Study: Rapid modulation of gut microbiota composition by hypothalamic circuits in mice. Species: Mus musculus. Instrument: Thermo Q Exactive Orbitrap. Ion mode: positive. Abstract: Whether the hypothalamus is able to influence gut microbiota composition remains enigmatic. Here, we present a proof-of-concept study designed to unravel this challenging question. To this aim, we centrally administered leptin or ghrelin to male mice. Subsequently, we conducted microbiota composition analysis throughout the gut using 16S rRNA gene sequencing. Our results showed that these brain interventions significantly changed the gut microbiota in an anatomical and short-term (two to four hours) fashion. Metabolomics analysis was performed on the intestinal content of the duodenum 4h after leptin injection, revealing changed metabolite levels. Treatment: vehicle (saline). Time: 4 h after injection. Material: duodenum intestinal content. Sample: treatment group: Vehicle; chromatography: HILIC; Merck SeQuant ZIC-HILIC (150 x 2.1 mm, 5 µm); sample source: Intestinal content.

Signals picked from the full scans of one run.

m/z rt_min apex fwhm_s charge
173.0808 7.13 5.8e5 13 -
85.0277 7.13 3.8e5 13 -
60.0810 7.13 3.3e5 52 -
61.0285 7.13 1.7e5 23 -
112.1120 7.13 1.3e5 20 -
213.1595 7.13 1.2e5 66 -
300.2012 7.13 9.2e4 62 -
109.5215 7.13 7.9e4 43 -
256.1752 7.13 6.9e4 46 -
83.0722 7.13 6.9e4 39 -
110.5216 7.13 6.7e4 33 -
452.2765 7.13 6.1e4 30 -
107.0604 7.13 5.4e4 20 -
116.0706 7.18 1.1e6 62 1
129.1103 7.18 7.7e5 16 -
70.0652 7.18 7.4e5 20 -
293.1492 7.18 5.7e5 13 -
302.1958 7.18 5.3e5 13 -
186.1488 7.18 4.1e5 13 -
330.2272 7.18 3.4e5 16 -
165.1022 7.18 3.3e5 20 -
86.0599 7.18 2.6e5 65 -
413.1401 7.18 2.1e5 10 -
202.1438 7.18 1.9e5 16 -
227.1753 7.18 1.6e5 16 -
550.3235 7.18 1.4e5 13 -
81.0471 7.18 1.3e5 52 -
199.1805 7.18 1.2e5 20 -
153.1022 7.18 8.4e4 29 -
109.0223 7.18 6.1e4 33 -
238.1074 7.18 5.1e4 20 -
158.0964 7.24 1.3e6 10 -
441.3068 7.24 1.2e6 16 1
170.0963 7.24 8.2e5 10 -
429.3069 7.24 8.0e5 16 1
156.1383 7.24 6.7e5 23 1
230.1385 7.24 6.5e5 20 -
162.0583 7.24 5.9e5 20 -
88.1120 7.24 5.8e5 23 -
88.0393 7.24 4.9e5 52 -
